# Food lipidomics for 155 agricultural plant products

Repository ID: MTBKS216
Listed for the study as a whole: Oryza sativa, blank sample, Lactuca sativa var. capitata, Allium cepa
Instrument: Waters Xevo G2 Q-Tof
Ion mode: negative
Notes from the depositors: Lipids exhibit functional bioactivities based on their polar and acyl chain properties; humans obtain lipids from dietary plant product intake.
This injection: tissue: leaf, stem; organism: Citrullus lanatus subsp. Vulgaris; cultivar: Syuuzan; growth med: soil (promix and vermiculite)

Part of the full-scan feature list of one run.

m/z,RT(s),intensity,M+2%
819.5307,675,5.1e2,-
123.0245,675,3.7e2,-
150.0651,675,3.0e2,-
670.4642,675,3.0e2,-
101.9347,675,2.7e2,-
952.5090,676,5.5e2,-
320.7107,676,3.1e2,-
130.0418,676,1.9e2,-
670.4516,676,3.7e2,-
162.8915,676,1.9e2,-
672.4652,676,2.9e2,-
219.8401,677,2.8e2,-
221.8405,677,2.3e2,-
322.7188,677,3.3e2,-
671.4722,677,6.8e2,-
199.8014,677,4.1e2,-
187.9447,677,2.3e2,-
669.4480,678,6.8e2,-
144.8826,678,4.0e2,-
219.8477,678,2.4e2,-
485.2891,678,2.9e2,-
136.0508,678,2.4e2,-
134.0366,678,2.2e2,-
243.9013,679,2.6e2,-
951.5151,680,6.3e2,-
694.4519,680,2.9e2,-
754.4476,680,2.2e2,-
299.2029,680,6.7e2,-
137.0314,680,2.3e2,-
120.0547,680,2.0e2,-
670.4613,681,2.9e2,-
197.8092,681,5.9e2,-
954.5213,681,4.4e2,-
124.0499,681,3.0e2,-
101.9343,681,2.4e2,-
732.4481,681,1.9e2,-
951.5256,681,7.7e2,26
671.4583,681,5.3e2,-
695.4613,681,4.6e2,-
162.8917,681,2.4e2,-
927.4993,681,2.2e2,-
142.8762,681,3.4e2,-
195.8134,682,4.7e2,-
219.8458,682,3.0e2,-
672.4761,682,2.3e2,-
669.4536,682,6.4e2,-
199.8015,682,2.7e2,-
697.4786,682,2.3e2,-
119.9455,682,5.1e2,-
756.4394,682,2.4e2,-
127.0508,683,1.9e2,-
144.8818,683,3.5e2,-
951.5089,683,2.3e2,-
110.0370,683,2.0e2,-
137.0062,683,2.0e2,-
106.0400,683,2.7e2,-
136.0490,683,2.1e2,-
146.9654,683,5.6e2,-
691.4478,683,3.5e2,-
243.9536,683,2.0e2,-
322.7164,684,3.8e2,-
320.7185,684,3.3e2,-
255.8195,684,2.4e2,-
937.5389,684,3.0e2,-
106.0453,685,2.5e2,-
199.8049,685,3.1e2,-
131.0367,685,2.4e2,-
197.8049,685,6.0e2,-
693.4516,685,5.9e2,-
299.1985,685,5.6e2,-
670.4635,685,3.1e2,-
139.0043,685,2.1e2,-
671.4708,686,5.8e2,-
695.4745,686,4.4e2,-
137.0302,686,2.2e2,-
299.2039,686,4.8e2,-
671.4600,687,6.6e2,-
243.9000,687,3.4e2,-
106.0418,687,2.3e2,-
732.4351,687,2.1e2,-
107.0241,687,2.1e2,-
195.8134,687,6.0e2,-
221.8432,687,3.6e2,-
691.4344,687,3.3e2,-
124.0494,687,2.4e2,-
939.5417,687,3.5e2,-
159.8907,687,2.2e2,-
144.8839,688,3.3e2,-
672.4622,688,2.5e2,-
146.9637,688,5.6e2,-
159.9774,688,2.0e2,-
195.8098,689,4.5e2,-
136.0509,689,2.1e2,-
754.4319,690,3.5e2,-
204.9400,690,2.9e2,-
697.4878,690,2.7e2,-
255.8247,690,2.1e2,-
159.9741,690,3.6e2,-
142.8837,691,3.0e2,-
243.9036,691,2.2e2,-
123.0580,691,2.0e2,-
300.2025,691,1.9e2,-
937.5324,691,6.3e2,-
695.4615,691,3.9e2,-
121.0384,691,2.8e2,-
485.2879,691,2.2e2,-
182.8383,691,2.2e2,-
672.4705,692,2.3e2,-
219.8395,692,2.3e2,-
195.8150,692,3.2e2,-
124.0509,692,5.4e2,-
299.2015,693,5.8e2,-
197.8093,693,5.3e2,-
693.4507,693,4.9e2,-
189.8615,693,3.4e2,-
221.8454,693,2.2e2,-
756.4513,693,2.5e2,-
110.0433,693,2.5e2,-
199.8045,694,3.4e2,-
180.8562,694,2.1e2,-
691.4270,694,3.9e2,-
107.0248,694,2.5e2,-
101.9345,694,2.3e2,-
106.0402,694,2.1e2,-
300.2009,694,1.9e2,-
219.8456,695,5.6e2,-
142.8796,695,3.1e2,-
191.8565,695,2.1e2,-
182.8397,695,2.5e2,-
377.2797,695,2.2e2,-
299.1988,696,6.2e2,-
195.8118,696,4.7e2,-
146.9671,696,4.1e2,-
130.0403,696,2.5e2,-
187.9415,696,2.4e2,-
136.0517,696,2.4e2,-
159.9764,697,4.0e2,-
144.8791,697,4.4e2,-
691.4370,697,3.6e2,-
937.5158,698,3.0e2,-
102.9320,698,2.2e2,-
324.7094,698,2.1e2,-
673.4723,698,4.6e2,-
146.9631,698,4.3e2,-
146.9672,698,5.2e2,-
671.4702,698,7.4e2,-
197.8096,698,7.1e2,-
142.8844,699,2.9e2,-
199.8064,699,2.9e2,-
124.0536,699,2.1e2,-
754.4251,699,2.5e2,-
255.8202,699,2.2e2,-
695.4620,700,6.5e2,-
106.0408,700,4.1e2,-
672.4732,700,2.6e2,-
134.0378,700,2.4e2,-
697.4796,700,1.9e2,-
691.4422,700,2.7e2,-
129.0193,700,2.4e2,-
756.4408,700,2.0e2,-
692.4526,700,2.4e2,-
672.4564,701,3.6e2,-
159.9742,701,2.9e2,-
221.8415,701,2.6e2,-
952.5237,701,2.0e2,-
670.4518,701,4.3e2,-
123.0538,701,3.1e2,-
185.9115,701,1.9e2,-
937.5462,702,2.7e2,-
255.8252,702,2.0e2,-
695.4751,702,5.3e2,-
180.8594,702,2.1e2,-
195.8081,702,7.1e2,-
671.4726,702,6.0e2,-
219.8499,702,5.1e2,-
144.8834,702,4.7e2,-
134.0352,702,1.9e2,-
299.2030,702,4.5e2,-
320.7190,703,3.9e2,-
142.8811,703,3.2e2,-
146.9684,703,4.4e2,-
322.7129,704,6.8e2,-
243.9025,704,2.9e2,-
697.4816,704,2.8e2,-
136.0473,704,2.2e2,-
756.4487,704,2.7e2,-
123.0588,704,2.2e2,-
162.8958,704,3.0e2,-
324.7154,704,2.5e2,-
197.8061,705,7.3e2,-
695.4659,705,5.3e2,-
121.0404,705,2.3e2,-
694.4482,705,2.7e2,-
671.4706,705,5.6e2,-
951.5076,705,3.6e2,-
199.8077,705,2.9e2,-
670.4609,706,7.1e2,-
195.8102,706,3.6e2,-
106.0419,706,2.1e2,-
130.0445,707,2.0e2,-
